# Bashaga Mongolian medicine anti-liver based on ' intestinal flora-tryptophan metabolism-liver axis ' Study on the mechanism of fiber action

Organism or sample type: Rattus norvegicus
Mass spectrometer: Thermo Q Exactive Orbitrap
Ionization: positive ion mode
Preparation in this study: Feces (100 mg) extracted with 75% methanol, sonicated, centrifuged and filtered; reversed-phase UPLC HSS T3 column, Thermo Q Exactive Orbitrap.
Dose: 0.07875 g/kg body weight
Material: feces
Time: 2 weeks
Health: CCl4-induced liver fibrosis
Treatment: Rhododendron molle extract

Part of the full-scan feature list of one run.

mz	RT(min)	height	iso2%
519.8317	10.73	2.8e5	-
211.0105	10.73	2.3e5	-
405.3514	10.77	2.0e6	-
589.4101	10.77	2.0e6	-
428.3160	10.77	1.5e6	-
217.1952	10.77	1.3e6	-
361.1670	10.77	1.2e6	-
476.2893	10.77	9.4e5	-
399.3256	10.77	8.5e5	-
354.3001	10.77	7.4e5	-
469.2930	10.77	5.8e5	-
185.0076	10.77	3.4e5	-
305.2474	10.80	2.4e6	-
567.8993	10.80	2.3e6	-
569.8753	10.80	1.9e6	-
109.0228	10.80	1.7e6	-
122.0967	10.80	1.0e6	-
391.3204	10.80	1.0e6	-
635.4854	10.80	6.9e5	-
548.5035	10.80	6.2e5	-
640.5352	10.80	4.8e5	-
110.5189	10.80	4.6e5	-
572.3537	10.80	4.0e5	-
359.1668	10.80	3.7e5	-
205.0171	10.84	2.0e6	-
822.5566	10.84	1.5e6	-
381.2044	10.84	1.4e6	-
163.9906	10.84	1.2e6	-
437.2875	10.84	1.1e6	-
866.5824	10.84	9.3e5	-
550.3400	10.84	8.3e5	-
514.8582	10.84	8.2e5	-
130.1541	10.84	6.9e5	-
481.2940	10.84	6.8e5	-
485.3240	10.84	6.7e5	-
128.9510	10.84	6.1e5	-
910.6093	10.84	6.0e5	-
419.3148	10.84	5.9e5	-
573.4509	10.84	5.7e5	-
871.5375	10.84	5.4e5	-
571.3808	10.84	4.9e5	-
596.5093	10.84	4.8e5	-
598.5768	10.84	4.6e5	-
410.2960	10.84	4.2e5	-
536.8709	10.84	3.8e5	-
326.3780	10.84	3.2e5	-
778.5301	10.87	2.4e6	-
495.3448	10.87	1.6e6	-
424.3322	10.87	1.6e6	-
629.4749	10.87	1.5e6	-
141.9587	10.87	1.1e6	-
138.9954	10.87	8.8e5	-
506.3144	10.87	8.5e5	-
205.1224	10.87	7.2e5	-
165.0912	10.87	7.2e5	-
827.5113	10.87	6.6e5	-
238.1801	10.87	4.6e5	-
381.3150	10.87	3.6e5	-
727.5476	10.87	3.5e5	-
589.4821	10.87	3.4e5	-
457.3501	10.91	2.4e6	-
455.3133	10.91	1.6e6	-
739.4594	10.91	1.4e6	-
439.3188	10.91	1.2e6	-
783.4857	10.91	9.4e5	-
492.8453	10.91	8.5e5	-
513.3377	10.91	8.3e5	-
504.8082	10.91	7.7e5	-
647.4849	10.91	5.9e5	-
412.4148	10.91	5.1e5	-
406.3295	10.91	3.9e5	-
603.4964	10.91	3.7e5	-
465.1653	10.91	3.2e5	-
651.4074	10.95	2.4e6	-
695.4331	10.95	2.0e6	-
409.2928	10.95	1.6e6	-
189.1638	10.95	1.5e6	-
339.1629	10.95	1.5e6	-
984.6814	10.95	1.4e6	-
354.3729	10.95	1.4e6	-
475.3033	10.95	9.3e5	-
391.2825	10.95	8.4e5	-
989.6383	10.95	7.7e5	-
620.5582	10.95	6.1e5	-
631.4897	10.95	4.8e5	-
205.1952	10.95	4.3e5	-
495.3266	10.95	4.2e5	-
133.1013	10.95	3.4e5	-
118.0866	10.95	3.2e5	-
901.5847	10.98	2.0e6	-
945.6115	10.98	1.9e6	-
339.2894	10.98	1.9e6	-
563.3557	10.98	1.6e6	-
263.2369	10.98	1.6e6	-
519.3293	10.98	1.1e6	-
401.3415	10.98	8.0e5	-
527.3548	10.98	7.6e5	-
470.3467	10.98	7.6e5	-
634.4756	10.98	5.6e5	-
514.3743	10.98	5.2e5	-
703.5460	10.98	5.0e5	-
917.5592	10.98	4.9e5	-
640.5872	10.98	4.5e5	-
123.1170	10.98	4.3e5	-
961.5854	10.98	4.2e5	-
711.4079	10.98	3.4e5	-
513.3559	10.98	2.8e5	-
535.3035	11.02	2.1e6	-
558.4007	11.02	1.8e6	-
504.3067	11.02	1.3e6	-
481.3137	11.02	1.2e6	-
475.3779	11.02	6.9e5	-
470.8323	11.02	5.9e5	-
415.3205	11.02	5.8e5	-
315.2683	11.02	5.5e5	-
494.5661	11.02	4.9e5	-
629.4390	11.02	4.5e5	-
683.4698	11.02	4.3e5	-
330.3366	11.02	2.6e5	-
499.3741	11.05	2.5e6	-
521.3842	11.05	2.0e6	-
407.2767	11.05	1.4e6	-
413.3414	11.05	1.1e6	-
459.8098	11.05	1.1e6	-
399.3986	11.05	1.1e6	-
479.3131	11.05	9.0e5	-
451.3030	11.05	8.7e5	-
427.2456	11.05	7.2e5	-
462.2879	11.05	6.7e5	-
542.3166	11.05	5.0e5	-
333.2787	11.05	4.7e5	-
419.3520	11.05	4.6e5	-
228.2323	11.05	4.4e5	-
470.2757	11.05	3.2e5	-
356.3159	11.09	2.4e6	-
369.2612	11.09	1.4e6	-
231.2108	11.09	1.2e6	-
319.2631	11.09	9.9e5	-
364.3055	11.09	8.0e5	-
407.3153	11.09	7.8e5	-
829.5073	11.09	7.7e5	-
873.5336	11.09	7.3e5	-
425.3607	11.09	4.6e5	-
199.1806	11.09	3.3e5	-
326.3779	11.09	3.3e5	-
115.9644	11.09	3.2e5	-
483.3659	11.13	2.2e6	-
386.3627	11.13	1.3e6	-
477.3582	11.16	2.2e6	-
461.3622	11.16	1.7e6	-
458.3244	11.16	1.0e6	-
425.2872	11.16	9.7e5	-
484.3005	11.16	7.7e5	-
429.2613	11.16	6.4e5	-
590.5981	11.16	6.1e5	-
785.4799	11.16	5.9e5	-
179.9855	11.16	3.5e5	-
725.4803	11.20	2.4e6	-
681.4536	11.20	1.9e6	-
455.3466	11.20	1.3e6	-
149.1326	11.20	1.1e6	-
384.3835	11.20	9.9e5	-
469.3654	11.20	9.4e5	-
135.1169	11.20	7.9e5	-
171.1380	11.20	6.5e5	-
483.3448	11.20	6.0e5	-
121.1015	11.20	4.1e5	-
414.3032	11.20	3.4e5	-
200.2275	11.23	1.8e6	-
110.5221	11.23	1.3e6	-
575.4666	11.23	1.3e6	-
435.8096	11.23	1.1e6	-
112.5200	11.23	8.0e5	-
130.1540	11.23	7.9e5	-
591.3347	11.23	3.0e5	-
302.3054	11.23	2.8e5	-
185.9889	11.23	2.5e5	-
588.4470	11.27	2.5e6	-
443.3884	11.27	1.9e6	-
637.4276	11.27	1.7e6	-
549.3760	11.27	1.4e6	-
421.3096	11.27	1.3e6	-
593.4017	11.27	1.3e6	-
431.3520	11.27	1.2e6	-
415.3572	11.27	9.5e5	-
461.3242	11.27	7.8e5	-
445.3679	11.27	7.7e5	-
533.3269	11.27	7.7e5	-
427.3940	11.27	7.3e5	-
584.4215	11.27	5.6e5	-
367.3361	11.27	5.0e5	-
407.3672	11.27	4.7e5	-
440.3230	11.27	4.6e5	-
251.0467	11.27	3.4e5	-
604.5273	11.27	3.4e5	-
380.3006	11.27	2.7e5	-
631.3589	11.27	2.6e5	-
544.4207	11.30	1.8e6	-
460.4151	11.30	9.9e5	-
116.1073	11.30	4.4e5	-
582.5448	11.30	3.0e5	-
457.2925	11.30	2.7e5	-
404.3159	11.34	2.2e6	-
453.3341	11.34	1.5e6	-
383.3310	11.34	1.1e6	-
500.3946	11.34	7.3e5	-
417.2974	11.34	4.3e5	-
456.3685	11.34	3.3e5	-
519.2959	11.34	2.9e5	-
332.3310	11.34	2.7e5	-
399.2109	11.38	2.2e6	-
703.4751	11.38	2.0e6	-
721.5024	11.38	1.7e6	-
281.2475	11.38	1.5e6	-
401.3415	11.38	1.4e6	-
263.2370	11.38	1.1e6	-
385.3466	11.38	7.6e5	-
698.5201	11.38	7.1e5	-
330.3000	11.38	6.7e5	-
296.2949	11.38	5.7e5	-
365.3219	11.38	4.0e5	-
663.4224	11.38	3.9e5	-
820.5987	11.38	3.3e5	-
395.3311	11.38	3.0e5	-
468.3530	11.38	2.9e5	-
336.2380	11.38	2.6e5	-
358.3678	11.38	2.4e5	-
382.3315	11.41	1.1e6	-
457.3661	11.41	8.5e5	-
688.5501	11.41	7.0e5	-
517.2957	11.41	3.2e5	-
272.2581	11.41	2.2e5	-
633.4530	11.45	1.4e6	-
130.1544	11.45	7.4e5	-
589.4274	11.48	2.4e6	-
441.3727	11.48	1.2e6	-
409.3830	11.48	8.1e5	-
537.5355	11.48	5.4e5	-
476.4099	11.48	4.9e5	-
379.3359	11.48	4.4e5	-
574.5405	11.48	3.7e5	-
475.3408	11.48	3.2e5	-
324.2016	11.48	3.0e5	-
409.2716	11.48	2.3e5	-
493.3503	11.52	1.1e6	-
661.4069	11.52	1.1e6	-
445.3309	11.52	1.1e6	-
488.3944	11.52	7.9e5	-
327.2527	11.52	5.5e5	-
618.5666	11.52	3.7e5	-
381.3515	11.52	3.3e5	-
391.2836	11.52	3.2e5	-
311.2578	11.52	2.9e5	-
371.1011	11.56	2.2e6	-
645.4696	11.56	1.6e6	-
200.2284	11.56	1.6e6	-
447.3449	11.56	1.5e6	-
559.5172	11.56	1.3e6	-
554.1758	11.56	1.2e6	-
191.1794	11.56	1.2e6	-
429.3362	11.56	1.0e6	-
509.3448	11.56	9.2e5	-
559.1314	11.56	8.2e5	-
592.5274	11.56	6.7e5	-
485.3252	11.56	4.5e5	-
599.4643	11.56	4.5e5	-
341.2835	11.56	4.3e5	-
121.0235	11.56	3.5e5	-
285.2424	11.56	3.4e5	-
581.3658	11.56	3.3e5	-
513.3376	11.56	3.0e5	-
177.1639	11.59	2.3e6	-
408.3685	11.59	2.3e6	-
391.3418	11.59	2.1e6	-
193.1589	11.59	2.1e6	-
203.1796	11.59	1.6e6	-
175.1483	11.59	1.4e6	-
457.3296	11.59	1.4e6	-
983.7156	11.59	1.4e6	-
229.1950	11.59	1.3e6	-
604.5272	11.59	1.3e6	-
315.2684	11.59	1.2e6	-
257.2263	11.59	1.0e6	-
233.1900	11.59	1.0e6	-
215.1793	11.59	1.0e6	-
163.1482	11.59	8.6e5	-
578.5115	11.59	8.5e5	-
133.1013	11.59	8.1e5	-
245.2260	11.59	7.9e5	-
247.2055	11.59	7.9e5	-
161.1325	11.59	7.8e5	-
435.3677	11.59	7.7e5	-
205.1952	11.59	7.3e5	-
201.1638	11.59	6.5e5	-
683.4690	11.59	5.5e5	-
297.2576	11.59	5.1e5	-
549.3400	11.59	5.0e5	-
147.1169	11.59	4.6e5	-
497.3445	11.59	4.4e5	-
417.3360	11.59	4.4e5	-
271.2421	11.59	4.4e5	-
507.3668	11.59	4.4e5	-
663.4802	11.59	4.3e5	-
477.3186	11.59	3.9e5	-
631.4542	11.59	3.6e5	-
427.2671	11.59	3.5e5	-
623.5213	11.59	3.5e5	-
671.5645	11.59	3.5e5	-
287.2693	11.59	3.0e5	-
497.3237	11.59	2.8e5	-
613.4438	11.63	2.0e6	-
491.3345	11.63	1.8e6	-
556.5302	11.63	1.1e6	-
228.1960	11.63	5.5e5	-
325.2716	11.63	4.8e5	-
513.3555	11.63	4.0e5	-
226.1800	11.63	3.0e5	-
430.3313	11.66	2.1e6	-
165.0911	11.66	1.3e6	-
631.4905	11.66	1.2e6	-
582.5450	11.66	6.0e5	-
395.2205	11.66	5.8e5	-
419.3139	11.66	3.5e5	-
425.2873	11.66	3.0e5	-
692.6542	11.66	2.8e5	-
362.3053	11.70	2.3e6	-
455.3344	11.70	4.5e5	-
326.3780	11.70	2.8e5	-
297.2419	11.70	2.2e5	-
200.2278	11.73	1.7e6	-
354.3364	11.73	8.9e5	-
130.1545	11.73	8.2e5	-
978.7605	11.73	7.3e5	-
417.2434	11.73	5.0e5	-
656.5082	11.73	4.3e5	-
925.2692	11.73	3.5e5	-
584.4211	11.73	2.8e5	-
707.5077	11.73	2.7e5	-
642.5294	11.73	2.6e5	-
378.3365	11.77	2.4e6	-
661.4645	11.77	1.0e6	-
384.3471	11.77	7.3e5	-
401.3414	11.77	2.9e5	-
529.3430	11.77	2.6e5	-
737.4435	11.80	4.0e5	-
575.3553	11.80	3.5e5	-
245.1900	11.84	2.5e6	-
413.3412	11.84	1.9e6	-
523.3602	11.84	1.7e6	-
219.1743	11.84	1.1e6	-
607.4910	11.84	9.7e5	-
440.3256	11.84	8.3e5	-
419.3517	11.84	7.9e5	-
380.2094	11.84	7.7e5	-
215.1793	11.84	7.6e5	-
579.4959	11.84	6.2e5	-
593.3654	11.84	4.7e5	-
599.4106	11.84	4.6e5	-
468.3532	11.84	3.6e5	-
600.4148	11.84	3.3e5	-
489.3195	11.84	3.0e5	-
535.3971	11.84	2.2e5	-
479.3499	11.87	2.2e6	-
589.4258	11.87	1.7e6	-
453.3341	11.87	1.7e6	-
469.3288	11.87	1.6e6	-
643.4903	11.87	1.4e6	-
479.3342	11.87	1.3e6	-
591.4592	11.87	1.2e6	-
647.4852	11.87	1.2e6	-
611.4639	11.87	1.2e6	-
592.5270	11.87	1.1e6	-
553.4079	11.87	1.1e6	-
719.4705	11.87	9.8e5	-
727.5476	11.87	7.0e5	-
495.3287	11.87	6.4e5	-
691.5123	11.87	5.4e5	-
560.5015	11.87	5.2e5	-
455.3131	11.87	4.9e5	-
570.5455	11.87	4.8e5	-
755.5782	11.87	4.6e5	-
587.4098	11.87	4.4e5	-
713.5310	11.87	4.4e5	-
437.3031	11.87	4.1e5	-
573.4124	11.87	3.7e5	-
685.5004	11.87	3.7e5	-
718.5657	11.87	3.6e5	-
607.3813	11.87	3.4e5	-
710.5918	11.87	3.2e5	-
423.3243	11.87	3.0e5	-
588.4116	11.87	2.8e5	-
576.4975	11.87	2.7e5	-
425.3264	11.87	2.6e5	-
744.5821	11.87	2.3e5	-
498.2696	11.87	2.3e5	-
469.3908	11.87	2.1e5	-
439.3571	11.91	1.0e6	-
670.5612	11.91	1.0e6	-
741.5627	11.91	4.5e5	-
643.4542	11.91	4.3e5	-
